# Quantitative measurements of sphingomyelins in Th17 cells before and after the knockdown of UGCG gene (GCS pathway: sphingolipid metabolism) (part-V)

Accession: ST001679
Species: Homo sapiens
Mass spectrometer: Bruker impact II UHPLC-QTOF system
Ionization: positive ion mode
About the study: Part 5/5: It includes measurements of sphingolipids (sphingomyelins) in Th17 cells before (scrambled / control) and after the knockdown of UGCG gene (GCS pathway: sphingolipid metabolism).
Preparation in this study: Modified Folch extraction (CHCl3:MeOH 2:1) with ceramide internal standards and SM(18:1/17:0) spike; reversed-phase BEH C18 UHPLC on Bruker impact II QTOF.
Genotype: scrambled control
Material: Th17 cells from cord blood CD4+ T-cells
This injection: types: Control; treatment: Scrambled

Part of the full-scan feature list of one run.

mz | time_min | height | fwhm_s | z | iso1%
569.377 | 4.69 | 4.7e3 | 8 | 1 | 40
493.345 | 4.69 | 4.3e3 | 4 | 1 | 34
403.374 | 4.69 | 2.8e3 | 5 | 1 | 32
794.550 | 4.69 | 1.4e3 | 7 | 2 | 79
816.564 | 4.69 | 1.3e3 | 10 | - | -
528.469 | 4.69 | 1.2e3 | 5 | - | -
611.404 | 4.69 | 1.1e3 | 7 | - | -
327.249 | 4.69 | 1.1e3 | 4 | - | -
532.339 | 4.69 | 9.9e2 | 5 | - | -
573.363 | 4.69 | 9.2e2 | 5 | - | -
438.302 | 4.69 | 7.9e2 | 15 | - | -
752.581 | 4.70 | 9.4e2 | 5 | 1 | 49
961.804 | 4.70 | 7.6e2 | 3 | - | -
471.283 | 4.70 | 2.0e3 | 10 | 1 | 30
772.537 | 4.70 | 1.6e3 | 10 | 2 | 71
455.309 | 4.70 | 1.0e3 | 11 | - | -
433.328 | 4.71 | 1.3e3 | 12 | - | -
1159.667 | 4.71 | 1.1e3 | 4 | 1 | 87
425.245 | 4.71 | 8.4e2 | 4 | - | -
529.386 | 4.72 | 1.0e3 | 6 | 2 | 64
552.192 | 4.73 | 4.5e3 | 5 | - | -
612.158 | 4.73 | 4.3e3 | 5 | 1 | 59
553.193 | 4.73 | 2.7e3 | 5 | - | -
554.190 | 4.73 | 1.9e3 | 4 | 1 | 33
722.526 | 4.73 | 1.7e3 | 4 | 1 | 47
372.099 | 4.73 | 8.8e2 | 8 | - | -
591.425 | 4.73 | 8.1e2 | 69 | - | -
371.097 | 4.74 | 2.0e3 | 5 | - | -
682.578 | 4.74 | 1.2e3 | 7 | 1 | 44
464.427 | 4.75 | 3.2e3 | 5 | 1 | 31
750.525 | 4.75 | 1.7e3 | 8 | 2 | 79
447.401 | 4.75 | 1.4e3 | 4 | - | -
797.155 | 4.75 | 1.3e3 | 4 | 1 | 81
647.506 | 4.76 | 7.6e2 | 5 | - | -
517.340 | 4.76 | 9.1e2 | 4 | - | -
688.426 | 4.77 | 2.4e3 | 5 | 1 | 48
672.453 | 4.77 | 1.3e3 | 7 | 1 | 48
522.468 | 4.77 | 8.0e2 | 7 | - | -
729.013 | 4.78 | 1.1e3 | 9 | - | -
698.468 | 4.78 | 1.0e3 | 8 | 1 | 60
996.707 | 4.78 | 8.4e2 | 5 | 1 | 68
507.373 | 4.78 | 7.6e2 | 4 | - | -
592.487 | 4.79 | 1.1e3 | 6 | 1 | 46
613.418 | 4.80 | 5.4e3 | 6 | 1 | 45
707.000 | 4.80 | 1.0e3 | 8 | - | -
597.444 | 4.80 | 1.0e3 | 7 | 1 | 52
420.401 | 4.81 | 2.3e3 | 5 | 1 | 35
246.129 | 4.81 | 7.9e2 | 28 | - | -
745.579 | 4.81 | 1.9e3 | 7 | - | -
483.357 | 4.81 | 9.2e2 | 5 | - | -
467.382 | 4.81 | 7.5e2 | 5 | - | -
706.498 | 4.82 | 1.7e3 | 9 | - | -
461.416 | 4.84 | 1.5e3 | 6 | - | -
478.443 | 4.84 | 1.4e3 | 6 | 1 | 32
684.485 | 4.84 | 1.1e3 | 7 | 2 | 67
952.684 | 4.84 | 9.2e2 | 4 | 1 | 53
462.423 | 4.84 | 8.2e2 | 6 | - | -
579.376 | 4.85 | 9.8e2 | 8 | 1 | 54
275.004 | 4.85 | 7.6e2 | 71 | - | -
776.574 | 4.86 | 3.6e3 | 6 | 1 | 42
774.559 | 4.86 | 2.6e3 | 7 | 1 | 57
550.382 | 4.86 | 1.3e3 | 4 | - | -
490.229 | 4.86 | 1.2e3 | 4 | 1 | 50
740.620 | 4.86 | 7.6e2 | 6 | - | -
714.442 | 4.86 | 1.3e3 | 10 | - | -
397.304 | 4.87 | 1.0e3 | 4 | - | -
310.910 | 4.87 | 9.3e2 | 66 | - | -
388.250 | 4.87 | 8.5e2 | 79 | - | -
376.375 | 4.87 | 7.7e2 | 5 | - | -
359.348 | 4.88 | 2.2e3 | 4 | - | -
381.332 | 4.88 | 1.2e3 | 4 | - | -
740.457 | 4.89 | 1.1e3 | 11 | - | -
703.385 | 4.89 | 9.8e2 | 5 | 1 | 46
580.510 | 4.89 | 9.0e2 | 6 | - | -
666.429 | 4.89 | 8.0e2 | 34 | - | -
648.117 | 4.90 | 1.0e3 | 6 | 3 | 77
662.793 | 4.90 | 7.9e2 | 8 | 3 | 70
662.466 | 4.91 | 1.3e3 | 7 | 2 | 63
362.923 | 4.91 | 8.4e2 | 35 | - | -
463.374 | 4.91 | 7.7e2 | 7 | - | -
239.886 | 4.92 | 1.2e3 | 25 | - | -
908.660 | 4.92 | 1.1e3 | 4 | - | -
750.559 | 4.92 | 9.1e2 | 6 | 1 | 59
391.336 | 4.92 | 8.2e2 | 13 | - | -
723.530 | 4.92 | 8.0e2 | 3 | - | -
608.424 | 4.92 | 9.8e2 | 6 | - | -
242.923 | 4.93 | 1.2e3 | 80 | - | -
724.489 | 4.93 | 9.3e2 | 6 | - | -
633.108 | 4.93 | 8.7e2 | 7 | 3 | 121
647.782 | 4.93 | 8.5e2 | 7 | - | -
318.116 | 4.93 | 7.8e2 | 16 | - | -
704.509 | 4.94 | 1.5e3 | 15 | - | -
485.356 | 4.94 | 8.6e2 | 11 | - | -
887.614 | 4.94 | 7.9e2 | 7 | 2 | 66
483.447 | 4.95 | 1.1e3 | 4 | 1 | 32
521.404 | 4.95 | 1.1e3 | 4 | - | -
822.615 | 4.96 | 1.3e3 | 6 | 1 | 59
536.484 | 4.97 | 3.1e3 | 6 | 1 | 30
436.356 | 4.97 | 1.1e3 | 3 | - | -
631.454 | 4.97 | 9.2e2 | 6 | 2 | 65
541.443 | 4.97 | 7.8e2 | 6 | - | -
1231.725 | 4.98 | 1.4e3 | 6 | 1 | 90
618.435 | 4.98 | 1.3e3 | 7 | 3 | 97
864.634 | 4.98 | 1.1e3 | 4 | 1 | 44
229.891 | 4.99 | 1.8e3 | 79 | - | -
440.295 | 4.99 | 1.3e3 | 5 | - | -
896.618 | 4.99 | 8.4e2 | 7 | - | -
480.234 | 4.99 | 8.1e2 | 3 | - | -
865.600 | 4.99 | 7.9e2 | 11 | 2 | 85
603.756 | 5.00 | 1.2e3 | 8 | 3 | 99
332.159 | 5.00 | 1.1e3 | 37 | - | -
593.392 | 5.01 | 3.2e3 | 6 | 1 | 43
456.269 | 5.01 | 2.0e3 | 5 | - | -
427.375 | 5.01 | 1.8e3 | 5 | 1 | 41
729.520 | 5.01 | 1.8e3 | 14 | - | -
449.355 | 5.01 | 1.2e3 | 5 | - | -
649.316 | 5.01 | 1.1e3 | 4 | 1 | 50
638.552 | 5.01 | 1.0e3 | 5 | - | -
777.593 | 5.01 | 8.2e2 | 4 | - | -
383.327 | 5.02 | 2.8e3 | 11 | - | -
465.330 | 5.02 | 2.3e3 | 4 | 1 | 33
664.485 | 5.02 | 1.9e3 | 5 | - | -
775.562 | 5.02 | 1.0e3 | 5 | - | -
577.415 | 5.02 | 8.1e2 | 9 | 1 | 60
897.120 | 5.02 | 7.8e2 | 7 | 2 | 109
397.412 | 5.03 | 2.9e3 | 4 | 1 | 34
435.367 | 5.03 | 1.6e3 | 4 | - | -
875.106 | 5.03 | 1.1e3 | 8 | - | -
609.441 | 5.03 | 1.3e3 | 5 | 2 | 81
821.574 | 5.03 | 7.8e2 | 9 | 1 | 53
595.407 | 5.04 | 2.7e3 | 5 | 1 | 40
589.081 | 5.04 | 1.2e3 | 7 | 3 | 85
695.150 | 5.04 | 1.1e3 | 5 | 3 | 91
485.335 | 5.04 | 1.1e3 | 4 | - | -
665.490 | 5.04 | 9.1e2 | 6 | - | -
717.400 | 5.05 | 2.1e3 | 4 | 1 | 39
874.604 | 5.05 | 1.4e3 | 7 | 1 | 47
680.808 | 5.05 | 1.0e3 | 7 | - | -
574.406 | 5.05 | 9.6e2 | 9 | - | -
820.604 | 5.05 | 7.5e2 | 6 | - | -
447.265 | 5.06 | 4.2e3 | 5 | 1 | 27
636.491 | 5.06 | 1.7e3 | 5 | 1 | 44
852.592 | 5.06 | 1.6e3 | 6 | - | -
593.153 | 5.06 | 1.0e3 | 5 | 1 | 61
717.225 | 5.06 | 1.0e3 | 4 | 1 | 72
728.517 | 5.07 | 4.0e3 | 13 | - | -
716.224 | 5.07 | 1.4e3 | 4 | - | -
469.325 | 5.08 | 5.7e3 | 5 | 1 | 36
550.291 | 5.08 | 2.4e3 | 5 | 1 | 43
814.592 | 5.08 | 1.5e3 | 5 | 1 | 71
307.187 | 5.08 | 1.2e3 | 3 | - | -
574.740 | 5.08 | 9.0e2 | 8 | - | -
355.066 | 5.08 | 8.4e2 | 5 | - | -
853.093 | 5.09 | 1.5e3 | 8 | - | -
680.473 | 5.09 | 1.2e3 | 11 | - | -
594.525 | 5.09 | 2.8e3 | 5 | 1 | 31
573.482 | 5.09 | 8.5e2 | 9 | - | -
799.560 | 5.09 | 8.4e2 | 10 | - | -
425.359 | 5.10 | 2.7e3 | 12 | - | -
307.031 | 5.10 | 2.0e3 | 7 | - | -
831.081 | 5.10 | 1.4e3 | 7 | 2 | 65
641.449 | 5.10 | 1.4e3 | 6 | 1 | 41
587.427 | 5.10 | 1.3e3 | 6 | 2 | 70
559.730 | 5.10 | 7.5e2 | 10 | 3 | 59
719.564 | 5.11 | 1.1e3 | 7 | 1 | 57
853.597 | 5.11 | 1.1e3 | 7 | - | -
809.067 | 5.12 | 1.6e3 | 7 | - | -
464.318 | 5.12 | 1.5e3 | 12 | - | -
414.427 | 5.12 | 1.0e3 | 5 | - | -
579.415 | 5.12 | 8.9e2 | 18 | 1 | 54
479.478 | 5.12 | 8.3e2 | 6 | - | -
414.067 | 5.13 | 9.7e2 | 6 | - | -
252.907 | 5.14 | 3.0e3 | 135 | - | -
830.576 | 5.14 | 1.8e3 | 10 | - | -
750.559 | 5.14 | 1.6e3 | 5 | - | -
716.518 | 5.14 | 1.4e3 | 7 | 1 | 46
665.798 | 5.14 | 1.1e3 | 8 | 3 | 131
517.433 | 5.14 | 9.4e2 | 2 | - | -
426.362 | 5.14 | 9.2e2 | 11 | - | -
499.311 | 5.14 | 8.5e2 | 24 | - | -
528.306 | 5.14 | 7.9e2 | 11 | - | -
463.314 | 5.14 | 4.1e3 | 12 | - | -
804.604 | 5.14 | 1.9e3 | 8 | - | -
565.413 | 5.14 | 1.3e3 | 7 | 2 | 68
717.548 | 5.14 | 1.1e3 | 6 | 1 | 58
778.588 | 5.14 | 8.2e2 | 7 | - | -
505.383 | 5.15 | 1.3e3 | 5 | - | -
439.376 | 5.15 | 1.1e3 | 11 | - | -
495.340 | 5.16 | 6.0e3 | 5 | 1 | 41
686.177 | 5.16 | 4.6e3 | 5 | 1 | 65
479.367 | 5.16 | 2.0e3 | 5 | 1 | 33
786.554 | 5.17 | 2.0e3 | 9 | 1 | 48
522.359 | 5.17 | 1.4e3 | 4 | 1 | 50
366.369 | 5.17 | 1.2e3 | 4 | - | -
257.245 | 5.17 | 1.2e3 | 5 | - | -
651.122 | 5.17 | 1.1e3 | 7 | 3 | 106
281.208 | 5.17 | 8.7e2 | 13 | - | -
623.472 | 5.18 | 9.7e2 | 4 | 1 | 52
871.174 | 5.18 | 9.2e2 | 4 | 1 | 80
302.284 | 5.18 | 7.9e2 | 68 | - | -
639.447 | 5.18 | 7.7e2 | 6 | 1 | 56
851.245 | 5.19 | 6.1e3 | 4 | 1 | 82
522.380 | 5.19 | 2.0e3 | 4 | - | -
383.347 | 5.19 | 1.0e3 | 5 | - | -
340.354 | 5.20 | 3.4e3 | 4 | 1 | 24
688.518 | 5.20 | 9.1e2 | 18 | 1 | 51
289.036 | 5.20 | 8.5e2 | 17 | - | -
945.653 | 5.20 | 7.5e2 | 6 | 2 | 97
787.055 | 5.20 | 1.4e3 | 8 | 2 | 68
659.423 | 5.20 | 9.6e2 | 7 | 1 | 56
362.335 | 5.20 | 7.5e2 | 4 | - | -
652.567 | 5.21 | 2.1e3 | 6 | 1 | 37
764.539 | 5.21 | 1.9e3 | 8 | 2 | 83
636.782 | 5.21 | 1.1e3 | 9 | 3 | 67
762.558 | 5.21 | 8.6e2 | 4 | - | -
626.210 | 5.22 | 5.1e3 | 4 | 1 | 62
536.403 | 5.22 | 1.1e3 | 4 | 1 | 56
622.107 | 5.23 | 1.2e3 | 8 | - | -
543.400 | 5.23 | 8.6e2 | 5 | - | -
923.641 | 5.24 | 1.3e3 | 7 | 2 | 67
685.437 | 5.24 | 8.5e2 | 8 | - | -
750.558 | 5.25 | 3.5e3 | 5 | 1 | 44
742.528 | 5.26 | 1.9e3 | 7 | 1 | 36
754.532 | 5.26 | 3.7e3 | 7 | 1 | 72
572.361 | 5.27 | 9.9e2 | 5 | - | -
585.354 | 5.28 | 4.2e3 | 5 | - | -
776.574 | 5.28 | 3.8e3 | 7 | 1 | 53
780.547 | 5.28 | 3.6e3 | 13 | 1 | 54
852.431 | 5.28 | 3.0e3 | 5 | 1 | 42
901.627 | 5.28 | 1.3e3 | 6 | 1 | 66
589.455 | 5.28 | 1.2e3 | 5 | 1 | 56
565.468 | 5.28 | 8.5e2 | 5 | - | -
702.531 | 5.28 | 8.0e2 | 8 | - | -
1194.802 | 5.29 | 4.9e3 | 4 | 1 | 76
836.457 | 5.29 | 4.1e3 | 5 | 1 | 48
768.472 | 5.29 | 4.0e3 | 3 | 1 | 46
564.425 | 5.29 | 1.4e3 | 5 | 1 | 48
743.028 | 5.29 | 1.3e3 | 8 | 2 | 53
720.514 | 5.29 | 1.3e3 | 9 | 2 | 73
1199.758 | 5.29 | 1.1e3 | 5 | 1 | 79
740.423 | 5.30 | 2.6e3 | 5 | 1 | 47
784.445 | 5.30 | 1.5e3 | 5 | 1 | 45
380.332 | 5.30 | 1.2e3 | 11 | - | -
710.609 | 5.30 | 1.1e3 | 7 | 1 | 50
593.325 | 5.30 | 1.1e3 | 4 | - | -
587.357 | 5.30 | 1.0e3 | 6 | - | -
711.505 | 5.30 | 1.0e3 | 10 | - | -
606.422 | 5.30 | 7.6e2 | 5 | - | -
586.357 | 5.31 | 1.7e3 | 5 | - | -
745.477 | 5.31 | 8.7e2 | 10 | - | -
1214.718 | 5.31 | 8.7e2 | 5 | - | -
766.438 | 5.31 | 3.7e3 | 10 | - | -
713.494 | 5.31 | 2.5e3 | 6 | 1 | 47
697.520 | 5.32 | 2.8e3 | 5 | 1 | 60
663.449 | 5.32 | 9.5e2 | 27 | - | -
769.442 | 5.32 | 8.6e2 | 7 | - | -
879.615 | 5.33 | 1.5e3 | 10 | 2 | 99
902.129 | 5.33 | 1.2e3 | 9 | - | -
773.611 | 5.34 | 1.5e3 | 7 | 1 | 56
862.618 | 5.34 | 1.2e3 | 5 | 1 | 54
806.563 | 5.35 | 4.6e3 | 6 | 1 | 50
521.336 | 5.35 | 4.1e3 | 4 | 1 | 36
804.604 | 5.35 | 2.2e3 | 7 | 1 | 50
469.325 | 5.35 | 1.2e3 | 5 | 1 | 45
700.565 | 5.35 | 1.0e3 | 5 | - | -
427.388 | 5.35 | 9.1e2 | 4 | - | -
642.450 | 5.35 | 8.6e2 | 6 | 3 | 87
699.002 | 5.35 | 8.1e2 | 7 | - | -
485.299 | 5.36 | 3.1e3 | 5 | 1 | 30
537.531 | 5.36 | 1.5e3 | 5 | - | -
383.327 | 5.37 | 6.1e3 | 5 | 1 | 32
562.562 | 5.37 | 2.8e3 | 5 | 1 | 34
802.589 | 5.37 | 2.1e3 | 7 | 1 | 51
858.103 | 5.37 | 1.5e3 | 7 | 2 | 65
810.461 | 5.37 | 1.3e3 | 10 | 1 | 52
727.502 | 5.38 | 4.4e3 | 10 | - | -
862.472 | 5.38 | 3.5e3 | 10 | 1 | 48
878.446 | 5.38 | 2.7e3 | 9 | 1 | 50
421.283 | 5.38 | 1.0e3 | 7 | - | -
712.486 | 5.38 | 9.4e2 | 8 | - | -
564.247 | 5.39 | 4.9e3 | 5 | 1 | 44
794.494 | 5.39 | 3.6e3 | 15 | 1 | 46
768.439 | 5.39 | 2.0e3 | 8 | - | -
767.442 | 5.39 | 1.9e3 | 9 | - | -
621.425 | 5.39 | 1.3e3 | 8 | 1 | 44
428.385 | 5.39 | 1.2e3 | 10 | - | -
567.246 | 5.39 | 1.1e3 | 4 | - | -
676.487 | 5.39 | 9.6e2 | 10 | - | -
915.756 | 5.40 | 1.5e3 | 4 | 1 | 66
738.502 | 5.41 | 2.8e3 | 5 | 1 | 62
995.686 | 5.41 | 1.8e3 | 4 | 1 | 50
879.735 | 5.41 | 1.7e3 | 4 | 1 | 56
599.546 | 5.41 | 1.6e3 | 7 | 1 | 43
857.602 | 5.41 | 1.4e3 | 11 | 1 | 69
836.592 | 5.41 | 9.0e2 | 11 | - | -
836.475 | 5.41 | 8.4e2 | 6 | - | -
795.458 | 5.41 | 7.6e2 | 11 | - | -
933.767 | 5.42 | 4.9e3 | 4 | 1 | 64
792.455 | 5.42 | 2.8e3 | 11 | 1 | 48
888.488 | 5.42 | 2.1e3 | 11 | 1 | 46
820.504 | 5.42 | 1.9e3 | 13 | 1 | 51
904.460 | 5.42 | 1.4e3 | 13 | 1 | 51
335.042 | 5.42 | 1.3e3 | 57 | - | -
565.469 | 5.42 | 7.9e2 | 6 | - | -
719.169 | 5.42 | 7.9e2 | 12 | 3 | 118
795.506 | 5.42 | 1.7e3 | 7 | 1 | 45
818.470 | 5.42 | 1.1e3 | 11 | - | -
623.445 | 5.42 | 9.4e2 | 6 | - | -
476.303 | 5.42 | 8.7e2 | 43 | - | -
599.498 | 5.43 | 6.1e3 | 4 | 1 | 41
636.454 | 5.43 | 2.8e3 | 5 | 1 | 49
681.483 | 5.43 | 1.3e3 | 8 | 1 | 51
714.527 | 5.43 | 9.1e2 | 17 | - | -
704.827 | 5.43 | 8.9e2 | 8 | - | -
645.468 | 5.43 | 8.0e2 | 6 | 2 | 80
881.509 | 5.43 | 7.9e2 | 3 | - | -
407.326 | 5.44 | 2.0e3 | 4 | 1 | 37
885.541 | 5.44 | 1.8e3 | 3 | 1 | 46
581.393 | 5.44 | 1.6e3 | 11 | 1 | 49
523.468 | 5.44 | 1.4e3 | 4 | 1 | 41
907.523 | 5.44 | 1.3e3 | 4 | 1 | 57
835.590 | 5.44 | 1.2e3 | 13 | 2 | 121
859.525 | 5.44 | 9.3e2 | 5 | - | -
661.469 | 5.44 | 8.5e2 | 15 | - | -
655.465 | 5.44 | 7.8e2 | 6 | - | -
813.576 | 5.45 | 1.1e3 | 8 | 1 | 71
710.468 | 5.45 | 1.1e3 | 4 | - | -
759.556 | 5.45 | 1.1e3 | 8 | - | -
779.533 | 5.45 | 1.0e3 | 15 | - | -
488.290 | 5.45 | 8.6e2 | 5 | - | -
846.519 | 5.45 | 7.5e2 | 13 | 1 | 79
386.229 | 5.46 | 5.1e3 | 65 | - | -
365.317 | 5.46 | 1.3e3 | 5 | - | -
857.508 | 5.46 | 1.2e3 | 5 | - | -
831.491 | 5.46 | 9.8e2 | 5 | 1 | 81
888.622 | 5.46 | 8.4e2 | 9 | 2 | 81
580.487 | 5.46 | 8.4e2 | 4 | - | -
764.518 | 5.47 | 2.7e3 | 8 | 1 | 55
689.818 | 5.47 | 1.1e3 | 7 | 3 | 100
565.418 | 5.47 | 9.5e2 | 6 | - | -
810.560 | 5.48 | 1.5e3 | 7 | 1 | 48
813.428 | 5.48 | 8.9e2 | 3 | - | -
382.364 | 5.48 | 8.0e2 | 4 | - | -
565.352 | 5.48 | 7.6e2 | 46 | - | -
758.553 | 5.48 | 4.5e3 | 11 | - | -
778.530 | 5.48 | 2.2e3 | 10 | - | -
814.078 | 5.48 | 1.3e3 | 10 | 2 | 62
866.607 | 5.49 | 8.6e2 | 8 | 2 | 75
258.276 | 5.50 | 7.9e2 | 38 | - | -
481.469 | 5.50 | 7.6e2 | 4 | - | -
494.562 | 5.51 | 4.0e3 | 4 | 1 | 39
623.455 | 5.51 | 1.3e3 | 6 | 2 | 78
791.563 | 5.51 | 1.2e3 | 13 | 1 | 67
427.375 | 5.51 | 1.1e3 | 5 | - | -
675.142 | 5.51 | 1.1e3 | 7 | - | -
579.415 | 5.51 | 9.8e2 | 6 | - | -
723.535 | 5.51 | 9.7e2 | 5 | - | -
790.243 | 5.52 | 9.0e2 | 4 | 1 | 77
677.554 | 5.53 | 4.7e3 | 5 | 1 | 46
538.361 | 5.53 | 1.4e3 | 5 | 1 | 42
736.580 | 5.53 | 1.0e3 | 5 | - | -
675.478 | 5.54 | 1.4e3 | 8 | - | -
730.474 | 5.54 | 1.1e3 | 4 | - | -
792.064 | 5.54 | 1.1e3 | 11 | - | -
832.578 | 5.55 | 2.7e3 | 5 | 1 | 64
601.443 | 5.55 | 1.1e3 | 5 | 2 | 84
660.801 | 5.55 | 1.0e3 | 9 | 3 | 78
527.430 | 5.55 | 8.5e2 | 47 | - | -
790.585 | 5.55 | 7.7e2 | 26 | - | -
844.520 | 5.56 | 9.9e2 | 4 | - | -
844.595 | 5.56 | 9.4e2 | 8 | 2 | 73
631.462 | 5.56 | 9.0e2 | 13 | - | -
756.491 | 5.56 | 9.0e2 | 9 | - | -
520.329 | 5.56 | 8.2e2 | 79 | - | -
523.468 | 5.57 | 1.9e3 | 4 | 1 | 39
822.580 | 5.57 | 1.1e3 | 8 | 1 | 49
823.505 | 5.58 | 3.7e3 | 5 | 1 | 61
607.386 | 5.58 | 2.9e3 | 4 | 1 | 52
579.484 | 5.58 | 2.2e3 | 6 | 1 | 49
493.306 | 5.58 | 1.7e3 | 4 | - | -
576.262 | 5.58 | 1.6e3 | 4 | - | -
721.579 | 5.58 | 1.2e3 | 5 | 1 | 54
562.498 | 5.58 | 8.7e2 | 3 | - | -
710.334 | 5.58 | 8.5e2 | 4 | - | -
697.492 | 5.58 | 4.6e3 | 5 | 1 | 54
713.466 | 5.58 | 3.4e3 | 4 | 1 | 59
657.500 | 5.58 | 2.9e3 | 4 | - | -
645.342 | 5.58 | 2.4e3 | 4 | 1 | 40
658.503 | 5.58 | 2.2e3 | 7 | 1 | 46
711.537 | 5.58 | 9.6e2 | 4 | - | -
770.051 | 5.58 | 9.4e2 | 10 | - | -
495.305 | 5.58 | 9.1e2 | 4 | - | -
655.419 | 5.58 | 8.7e2 | 5 | - | -
665.441 | 5.58 | 8.2e2 | 4 | - | -
845.487 | 5.59 | 3.2e3 | 5 | 1 | 65
368.216 | 5.59 | 1.4e3 | 79 | - | -
646.125 | 5.59 | 1.1e3 | 8 | 3 | 78
727.509 | 5.59 | 8.5e2 | 3 | - | -
702.478 | 5.59 | 8.4e2 | 4 | - | -
924.262 | 5.60 | 4.0e3 | 5 | - | -
